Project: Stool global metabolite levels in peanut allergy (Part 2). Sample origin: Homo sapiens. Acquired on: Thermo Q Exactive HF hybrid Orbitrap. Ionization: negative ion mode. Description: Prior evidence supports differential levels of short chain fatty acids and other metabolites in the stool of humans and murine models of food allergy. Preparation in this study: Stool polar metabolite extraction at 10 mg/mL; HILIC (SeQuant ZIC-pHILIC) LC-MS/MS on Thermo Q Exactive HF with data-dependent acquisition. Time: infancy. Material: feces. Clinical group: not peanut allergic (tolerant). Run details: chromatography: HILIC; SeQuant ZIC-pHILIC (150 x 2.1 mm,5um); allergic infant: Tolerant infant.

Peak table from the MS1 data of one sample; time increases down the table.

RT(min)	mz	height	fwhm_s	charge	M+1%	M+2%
8.05	80.0106	6.2e4	52	-	-	-
8.05	132.0920	5.7e4	15	-	-	-
8.05	229.1553	5.6e4	16	-	-	-
8.05	87.0588	5.3e4	29	-	-	-
8.05	185.0564	5.0e4	13	-	-	-
8.05	114.9354	4.7e4	24	-	-	-
8.07	418.1388	1.6e5	12	1	18	-
8.07	311.0667	1.4e5	14	-	-	-
8.07	144.0296	1.3e5	15	-	-	-
8.07	140.0058	7.1e4	15	-	-	-
8.07	79.9562	4.6e4	7	-	-	-
8.10	289.1657	2.0e5	18	1	18	-
8.10	144.0785	1.7e5	14	-	-	-
8.10	192.0330	7.8e4	18	-	-	-
8.10	103.9980	4.4e4	15	-	-	-
8.10	145.0497	4.3e4	21	-	-	-
8.10	80.9640	4.2e4	13	-	-	-
8.10	146.0769	4.0e4	16	-	-	-
8.10	94.9964	4.0e4	28	-	-	-
8.13	229.1077	1.5e5	16	-	-	-
8.13	126.9042	1.2e5	16	-	-	-
8.13	128.0346	1.1e5	10	-	-	-
8.13	321.0648	5.6e4	8	-	-	-
8.13	194.0583	4.4e4	9	-	-	-
8.13	129.0550	4.2e4	16	-	-	-
8.15	290.1244	2.1e5	30	1	16	-
8.15	215.0557	1.7e5	33	-	-	-
8.15	138.9771	1.7e5	11	-	-	-
8.15	291.1020	1.6e5	15	-	-	-
8.15	241.1078	1.5e5	33	-	-	-
8.15	298.0612	1.0e5	16	-	-	-
8.15	402.0889	8.6e4	18	1	30	-
8.15	324.1087	8.0e4	18	-	-	-
8.15	316.1511	6.6e4	13	-	-	-
8.15	231.0506	5.8e4	26	-	-	-
8.15	335.0619	5.5e4	21	-	-	-
8.15	211.0719	4.9e4	15	-	-	-
8.15	126.9863	4.8e4	5	-	-	-
8.15	116.0345	4.8e4	13	-	-	-
8.15	248.0775	4.5e4	15	-	-	-
8.18	148.0111	1.0e5	9	-	-	-
8.18	247.0457	7.5e4	17	-	-	-
8.18	159.0414	6.8e4	9	-	-	-
8.18	203.0556	6.6e4	25	-	-	-
8.18	243.1233	5.7e4	15	-	-	-
8.18	247.1092	5.7e4	13	-	-	-
8.18	114.0494	5.1e4	14	-	-	-
8.18	98.0238	5.1e4	15	-	-	-
8.18	197.0451	5.0e4	20	-	-	-
8.18	305.0877	4.9e4	39	-	-	-
8.18	256.0827	4.5e4	21	-	-	-
8.21	301.1658	1.8e5	13	1	16	-
8.21	103.0391	1.5e5	15	-	-	-
8.21	131.0342	1.3e5	24	-	-	-
8.21	176.0017	1.1e5	12	-	-	-
8.21	465.0923	7.8e4	11	-	-	-
8.21	225.0763	6.1e4	13	-	-	-
8.21	319.1620	5.4e4	8	-	-	-
8.21	427.1390	5.1e4	12	-	-	-
8.21	189.0400	4.5e4	39	-	-	-
8.21	274.0934	4.1e4	12	-	-	-
8.23	117.0549	1.1e5	18	-	-	-
8.23	230.1031	9.9e4	19	-	-	-
8.23	181.0936	7.7e4	7	-	-	-
8.23	94.0288	7.1e4	13	-	-	-
8.23	173.0812	5.6e4	18	-	-	-
8.23	203.1341	4.6e4	12	-	-	-
8.25	176.0559	9.8e4	21	-	-	-
8.25	102.0552	8.0e4	16	-	-	-
8.25	341.1353	6.9e4	10	-	-	-
8.25	88.0394	6.8e4	45	-	-	-
8.25	101.0289	6.0e4	14	-	-	-
8.25	413.1228	5.7e4	12	-	-	-
8.25	167.0343	4.8e4	17	-	-	-
8.25	244.0461	4.4e4	8	-	-	-
8.25	136.0175	4.2e4	11	-	-	-
8.25	180.0661	4.0e4	14	-	-	-
8.27	201.0877	1.9e5	87	1	12	-
8.27	216.0986	1.3e5	15	-	-	-
8.27	175.0608	1.2e5	22	-	-	-
8.27	307.0841	9.8e4	26	-	-	-
8.27	89.0080	9.5e4	12	-	-	-
8.27	225.0642	9.3e4	19	1	10	-
8.27	347.0983	7.3e4	16	-	-	-
8.27	312.1086	6.4e4	16	-	-	-
8.27	181.0057	6.2e4	16	-	-	-
8.27	350.1208	5.8e4	12	-	-	-
8.27	243.0596	4.6e4	15	-	-	-
8.27	189.0332	4.3e4	10	-	-	-
8.29	259.0723	9.5e4	16	-	-	-
8.29	309.1305	5.9e4	13	-	-	-
8.29	148.0762	5.8e4	10	-	-	-
8.29	159.1138	4.8e4	10	-	-	-
8.29	85.0284	4.7e4	23	-	-	-
8.29	273.0437	4.2e4	11	-	-	-
8.31	103.0391	1.3e5	24	-	-	-
8.31	102.0547	6.4e4	13	-	-	-
8.31	125.9941	5.9e4	7	-	-	-
8.31	94.0289	5.8e4	5	-	-	-
8.31	113.0348	4.9e4	12	-	-	-
